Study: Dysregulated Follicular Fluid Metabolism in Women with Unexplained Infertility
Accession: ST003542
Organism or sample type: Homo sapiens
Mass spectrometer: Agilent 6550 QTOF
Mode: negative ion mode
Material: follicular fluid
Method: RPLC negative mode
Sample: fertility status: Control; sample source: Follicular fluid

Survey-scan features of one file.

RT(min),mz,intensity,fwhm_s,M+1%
10.01,533.376,1.9e4,42,42
10.01,457.337,9.1e3,24,-
10.01,391.219,8.2e3,27,-
10.01,531.361,8.1e3,41,-
10.01,403.351,8.0e3,21,-
10.01,483.310,7.9e3,21,-
10.01,522.350,5.9e3,22,-
10.07,517.383,1.3e5,27,32
10.07,425.358,1.1e5,18,25
10.07,197.804,1.0e5,83,-
10.07,195.807,9.0e4,79,-
10.07,397.362,7.1e4,18,25
10.07,421.360,3.8e4,24,25
10.07,409.361,3.5e4,24,28
10.07,162.835,3.5e4,55,-
10.07,481.381,1.4e4,24,30
10.07,164.832,1.1e4,58,-
10.07,201.797,1.0e4,65,-
10.07,359.288,7.0e3,24,-
10.07,583.248,6.8e3,21,-
10.07,485.328,6.6e3,22,-
10.07,341.263,5.9e3,21,-
10.07,599.309,5.9e3,34,-
10.07,529.354,5.6e3,18,-
10.07,321.206,5.5e3,34,-
10.11,493.383,1.9e5,25,29
10.11,449.357,1.7e5,21,26
10.11,519.398,1.6e5,28,31
10.11,473.355,1.1e5,19,28
10.11,565.439,7.9e4,25,37
10.11,199.801,4.9e4,83,-
10.11,160.838,3.7e4,58,-
10.11,437.356,3.2e4,28,26
10.11,561.405,1.9e4,24,37
10.11,563.421,1.8e4,34,44
10.11,515.366,1.6e4,31,37
10.11,653.292,1.2e4,25,35
10.11,555.373,1.1e4,34,36
10.11,586.354,1.1e4,19,42
10.11,471.337,9.8e3,25,32
10.11,541.378,9.0e3,18,-
10.16,495.398,1.8e5,22,28
10.16,411.378,1.2e5,19,25
10.16,451.372,5.6e4,22,27
10.16,423.376,4.8e4,19,27
10.16,635.282,3.3e4,19,36
10.16,611.478,2.9e4,25,31
10.16,607.449,2.4e4,31,38
10.16,461.355,1.5e4,15,32
10.16,605.434,1.2e4,34,42
10.16,587.424,1.1e4,46,37
10.16,385.305,9.6e3,22,-
10.16,583.442,8.5e3,21,-
10.21,591.456,4.0e5,25,35
10.21,567.455,1.6e5,24,35
10.21,545.413,6.4e4,21,36
10.21,609.463,5.3e4,29,34
10.21,589.439,4.9e4,28,37
10.21,475.371,4.8e4,18,29
10.21,613.439,1.6e4,43,37
10.21,527.422,1.2e4,18,30
10.21,543.396,9.6e3,25,39
10.21,407.289,7.8e3,18,-
10.21,499.372,7.4e3,21,31
10.21,431.344,6.4e3,28,-
10.21,625.451,5.5e3,21,-
10.26,593.472,2.0e6,22,36
10.26,521.414,2.3e5,24,30
10.26,569.469,5.8e4,36,30
10.26,477.385,2.3e4,16,-
10.26,453.386,1.6e4,24,31
10.26,613.493,1.4e4,21,39
10.26,605.467,1.0e4,20,42
10.26,557.386,9.2e3,19,-
10.26,651.425,6.2e3,19,44
10.32,501.388,8.9e4,23,29
10.32,547.429,7.7e4,25,31
10.32,615.452,7.0e4,19,35
10.32,629.442,1.0e4,22,43
10.32,465.386,7.0e3,20,-
10.37,595.487,2.0e6,20,35
10.37,573.445,3.4e5,23,37
10.37,617.467,7.1e4,20,35
10.37,503.403,6.1e4,23,30
10.37,523.427,4.9e4,32,30
10.37,571.429,3.8e4,23,37
10.37,631.456,1.4e4,26,-
10.37,479.401,9.0e3,20,-
10.37,489.270,8.9e3,29,31
10.37,653.435,6.2e3,26,-
10.37,633.451,6.1e3,13,-
10.43,473.276,3.1e5,26,26
10.43,687.436,8.0e3,20,50
10.43,585.419,7.7e3,20,42
10.48,575.461,5.4e5,27,38
10.48,549.445,1.9e5,24,33
10.48,505.417,1.9e4,20,32
10.48,621.495,1.6e4,20,-
10.48,611.435,1.6e4,35,44
10.48,485.276,1.1e4,30,32
